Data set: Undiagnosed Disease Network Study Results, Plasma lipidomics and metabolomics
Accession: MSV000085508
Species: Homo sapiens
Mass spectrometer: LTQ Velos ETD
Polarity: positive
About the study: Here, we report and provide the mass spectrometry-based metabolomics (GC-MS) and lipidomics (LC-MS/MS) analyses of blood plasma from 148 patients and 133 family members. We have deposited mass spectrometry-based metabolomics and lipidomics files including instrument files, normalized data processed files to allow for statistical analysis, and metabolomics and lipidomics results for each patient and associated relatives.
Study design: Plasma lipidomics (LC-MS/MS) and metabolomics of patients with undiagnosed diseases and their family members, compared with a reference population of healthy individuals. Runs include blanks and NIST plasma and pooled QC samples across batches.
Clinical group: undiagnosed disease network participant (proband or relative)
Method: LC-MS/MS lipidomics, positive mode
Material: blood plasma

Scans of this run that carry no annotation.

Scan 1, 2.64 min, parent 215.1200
96.9554(15),101.0100(21),118.9696(100),164.9485(13),183.0549(11),197.0262(7)

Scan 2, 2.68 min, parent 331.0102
104.9919(3),127.1110(1),128.9535(4),144.9259(1),145.1040(5),167.0070(3),186.0578(8),207.0441(1),212.0761(1),216.1411(1),217.1038(1),224.8680(1),225.0550(3),237.0509(4),239.1502(1),243.0627(1),249.0604(7),251.1319(1),269.0443(2),287.0554(5),298.9861(2),299.0075(2),331.0104(100)

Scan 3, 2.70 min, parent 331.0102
127.1311(4),128.9234(4),199.1507(3),249.0355(52),253.0576(5),256.0832(9),267.2068(3),271.0756(13),272.1126(6),287.1088(19),298.1086(13),299.0317(100),300.0266(3),313.1353(14),316.1572(4)

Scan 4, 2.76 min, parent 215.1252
96.9927(4),101.0519(14),119.0350(100),164.9160(10),187.1696(12)

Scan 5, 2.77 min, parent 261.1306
105.0982(4),118.9152(6),165.0670(6),179.0262(31),183.0640(81),201.1328(12),202.0820(3),229.0154(100),241.9568(7),243.0845(15),244.1178(5)

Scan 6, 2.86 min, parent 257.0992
88.1028(7),117.0866(7),124.0497(4),125.0137(5),140.1197(5),158.9923(100),201.2139(4),215.2675(3),225.0494(4),239.2326(16),240.2424(34)

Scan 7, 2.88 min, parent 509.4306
154.1092(33),356.3000(100),357.3145(4),478.3672(32)

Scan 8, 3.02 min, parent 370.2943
95.0902(4),98.0567(9),123.0058(100),153.9996(41),199.0721(32),217.0182(8),339.1977(8),352.1989(4),353.1349(4)

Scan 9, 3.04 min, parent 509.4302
154.0501(30),356.2066(100),478.3152(32),491.2534(7)

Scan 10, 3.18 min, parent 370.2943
98.1341(9),123.0190(100),154.1132(26),199.0395(22),217.2243(7),339.1946(8),352.3474(7)

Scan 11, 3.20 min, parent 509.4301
123.0184(4),154.0372(27),356.2569(100),357.2870(3),478.4430(24),491.3523(4)

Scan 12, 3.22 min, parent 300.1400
99.1386(12),168.1394(3),215.0968(4),238.1886(5),241.1679(12),282.2409(10),283.1719(100),284.0095(3)

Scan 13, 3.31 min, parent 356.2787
79.0380(5),81.0873(15),95.1028(5),98.1240(5),123.0864(100),139.0203(5),154.1530(23),163.0044(5),185.1906(6),199.1148(8),203.0888(4),217.2004(4),250.2516(4),266.9988(3),286.1808(27),294.9507(5),297.3139(4),299.1193(7),310.2308(9),311.3384(4),325.2593(9),338.2364(31),339.3495(6)

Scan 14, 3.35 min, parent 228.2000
95.0932(5),151.0754(3),175.1697(46),193.0566(100),210.1921(19),211.0910(97)

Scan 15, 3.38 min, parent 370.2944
81.0545(17),95.0542(4),97.9977(9),123.0367(100),123.8688(4),149.1725(3),154.1114(41),199.1204(30),217.2003(7),339.3373(11),352.2281(13)

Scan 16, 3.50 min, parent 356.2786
96.0742(3),98.1098(14),123.0545(100),140.0380(68),154.1325(27),185.2285(10),199.0534(13),203.0335(3),229.0062(4),251.0882(5),296.1422(3),297.0786(4),300.2980(7),310.0780(4),311.2129(3),320.0067(3),325.2211(3),338.2026(8),339.0847(7),346.2454(3)

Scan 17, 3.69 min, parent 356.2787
98.1170(12),123.0033(100),124.0056(4),140.0743(37),154.1656(33),185.1623(11),199.0872(16),297.9761(4),310.2144(4),311.2143(4),338.2047(4),339.1168(13)

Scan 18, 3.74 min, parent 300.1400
111.9904(4),128.9356(13),168.0747(3),169.1343(6),199.1438(4),212.1731(4),215.8311(4),241.1996(9),258.9982(6),282.1974(9),283.2041(100),284.0220(3)

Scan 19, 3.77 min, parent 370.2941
95.0845(5),98.1243(12),123.0194(100),154.1244(42),199.1521(30),217.2107(9),241.1512(4),339.2513(12)

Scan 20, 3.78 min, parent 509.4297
123.0726(4),154.0842(21),356.2983(83),478.4027(28),491.3759(7),509.4272(100)

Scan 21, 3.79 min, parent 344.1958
100.0949(17),104.9917(100),116.8820(20),116.9712(19),128.9534(86),132.9654(17),141.1145(19),144.9076(18),254.2041(19),262.8982(45),262.9818(76),284.1924(36),285.1938(71),287.1017(23)

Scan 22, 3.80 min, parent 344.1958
84.9823(9),86.0125(6),94.0025(7),129.1668(8),129.9852(5),163.2041(6),165.1246(3),181.2045(4),200.1826(5),230.1042(4),243.1690(5),257.0990(15),262.3037(6),263.1517(20),276.3390(3),277.2126(4),284.2510(67),285.3548(89),286.2663(14),302.1929(4),303.0309(4),308.2838(10),316.3213(16),327.3104(100)

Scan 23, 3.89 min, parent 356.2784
81.1116(17),97.9364(9),123.0806(100),123.9658(4),140.0443(94),154.1276(18),185.0972(5),198.9083(13),243.1548(4),256.1342(5),297.1688(22),300.2972(4),313.8894(4),321.2013(6),326.9112(6),329.2539(4),338.4204(8)

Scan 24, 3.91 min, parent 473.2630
162.9571(7),198.9870(5),241.1888(5),251.0950(5),311.2440(3),345.3963(5),357.2449(5),359.2827(4),371.3560(6),377.2405(5),387.8047(6),389.0823(4),391.2688(4),399.1604(5),409.1610(12),412.4269(4),413.3247(4),414.2160(3),415.2188(22),420.5044(3),427.3927(6),437.2391(73),438.1549(5),441.2402(5),444.2135(4),454.4996(10),455.2792(100),456.2953(10)

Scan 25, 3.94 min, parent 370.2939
95.1149(5),98.0668(11),123.0337(100),154.1276(40),199.1076(28),217.0892(8),311.1391(5),339.2898(11),352.2638(4),370.2974(84)

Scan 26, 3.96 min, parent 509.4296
154.0491(28),356.2418(100),357.3400(3),478.4202(32),491.2777(11)

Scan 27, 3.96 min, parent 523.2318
168.1369(81),223.2077(41),335.1907(73),433.1522(100),433.2410(41),465.1774(88),468.0387(44),504.5060(52)

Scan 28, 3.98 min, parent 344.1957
91.9617(3),99.0791(4),104.9917(11),128.9529(7),130.0677(4),183.1748(12),262.9814(6),267.0639(4),284.1935(8),285.2055(100)

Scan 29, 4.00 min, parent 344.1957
85.0610(20),86.0121(3),183.1585(12),240.2624(4),254.3035(5),285.1028(100),286.2140(7),287.2157(6),300.2333(3),308.2070(5),316.3730(8),326.2099(10),327.2213(6)

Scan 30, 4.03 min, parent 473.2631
119.1010(11),206.9789(6),240.9199(8),259.1029(6),313.2708(11),329.3818(11),342.9516(10),353.1276(9),359.1231(9),363.1869(7),365.2529(13),371.2140(16),377.2266(24),381.2312(6),386.0430(8),403.2361(14),409.2177(8),410.0444(7),413.1556(14),415.2897(29),419.3537(19),427.3330(13),429.1844(19),437.3650(65),446.8680(6),454.2654(14),455.2755(100),456.2424(13)

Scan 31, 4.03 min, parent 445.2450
113.9823(18),133.1508(18),227.0020(21),274.2414(18),283.9919(17),302.1559(21),311.1188(20),333.2805(16),373.2977(21),399.3278(30),409.3112(83),427.3187(100),445.2471(63)

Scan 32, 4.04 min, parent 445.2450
281.2374(3),293.1584(5),313.2485(4),330.3622(4),333.1073(9),353.2583(4),363.1454(5),373.3705(3),385.2952(15),387.0386(6),391.2621(9),399.3793(10),403.0786(4),409.3221(51),417.2874(4),426.2442(3),427.2806(100),429.1234(22)

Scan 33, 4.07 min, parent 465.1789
331.0780(5),387.0965(65),409.0133(51),433.0711(100),447.2435(4)

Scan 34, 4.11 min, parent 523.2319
240.1552(5),463.1372(4),465.0627(100),487.2196(5),504.4248(14),505.3239(7)

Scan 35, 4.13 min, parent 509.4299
123.0387(3),154.1049(23),356.2912(74),478.3961(24),491.3302(7),509.4272(100)

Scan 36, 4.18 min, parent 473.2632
209.1589(5),241.3014(4),249.2798(5),275.0012(4),285.2106(8),311.2989(6),325.1731(5),327.2648(4),329.1432(5),332.2632(4),357.2662(11),363.3647(7),372.2922(4),373.3428(7),377.2813(6),409.1843(8),413.3316(9),414.7047(5),415.4367(10),419.4183(8),427.2655(4),428.1903(4),429.4476(5),437.3490(36),453.3413(9),455.2554(100),456.3484(8),464.3555(12)

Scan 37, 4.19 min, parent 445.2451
231.2408(5),257.2760(3),271.1793(6),283.1896(6),301.3260(4),303.1622(5),317.3117(5),321.3220(6),325.2260(7),327.0938(9),329.4034(8),333.0302(7),343.2944(3),362.9795(11),373.4162(4),385.2058(13),387.0066(3),391.3679(7),398.2072(4),408.7253(10),409.4016(47),417.2291(3),425.7507(6),427.2491(100),428.2300(6),429.2166(20),436.8428(7)

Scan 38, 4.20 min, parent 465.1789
331.0601(5),376.9993(3),387.1116(65),409.0098(46),433.0634(100)

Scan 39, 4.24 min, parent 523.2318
438.8332(4),465.1620(100),505.1600(15)

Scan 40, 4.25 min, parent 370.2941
79.0314(4),81.1032(6),95.0348(3),123.0432(100),154.1530(33),199.1572(24),216.9959(9),259.2519(4),312.2365(3),339.2950(7),370.2920(81)

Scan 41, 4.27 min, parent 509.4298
123.0148(4),154.0551(30),356.1813(100),478.2567(33),479.2935(3),491.3456(13)

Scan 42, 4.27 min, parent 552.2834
91.0531(5),230.1131(6),244.8362(6),323.1613(5),331.1297(43),369.1808(9),377.0896(18),387.1919(71),409.1150(28),413.0722(7),433.1530(100),465.1790(73),520.2976(5),524.3964(7)

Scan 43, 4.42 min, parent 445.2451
157.0816(5),239.1676(6),243.2377(3),244.1080(25),279.1881(4),287.3465(8),291.1658(4),292.2345(3),315.2602(10),317.1246(11),327.1891(7),333.1059(10),353.3942(4),363.0936(10),370.2443(4),381.3152(9),383.4471(12),385.2413(33),386.9614(30),391.3527(11),409.3470(26),410.4462(4),426.2790(5),427.3102(100),429.1357(7)

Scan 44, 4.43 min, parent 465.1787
331.1305(4),377.1897(3),387.2193(68),409.1196(24),433.1410(100)

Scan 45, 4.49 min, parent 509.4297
123.1257(3),154.0180(28),356.2092(100),453.1238(3),478.3236(33),491.2660(10)

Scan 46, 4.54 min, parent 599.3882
166.0988(3),184.0453(58),216.0060(29),298.0978(100),302.1569(14),385.1708(24),459.2717(7),467.2444(16),499.1740(38),541.1954(4)

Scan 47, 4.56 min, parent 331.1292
82.9848(15),101.0018(7),174.9374(84),180.9394(10),226.9498(12),230.9867(46),274.9853(100),313.2074(5)

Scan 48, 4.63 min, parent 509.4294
154.0569(28),356.2434(100),357.1773(4),453.0927(7),478.3746(28),491.2749(13)

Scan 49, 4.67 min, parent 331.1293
83.0876(11),100.9912(4),174.9677(64),181.0214(5),226.9828(9),231.0141(34),271.1624(5),275.0337(100),285.2953(3),313.1980(24)

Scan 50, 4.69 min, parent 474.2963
331.2063(4),387.1360(100),437.4724(8),438.3572(6),455.3682(12),456.2967(14),457.2845(5)

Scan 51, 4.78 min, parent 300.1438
130.0688(11),140.0980(7),149.1754(9),160.1240(45),173.1048(15),199.0286(39),202.8499(18),226.1959(6),237.2962(18),240.1570(39),241.1306(7),242.1839(27),243.3008(8),244.1749(47),246.0555(7),254.2810(13),256.8604(33),259.8486(24),282.2709(100),283.1906(100)
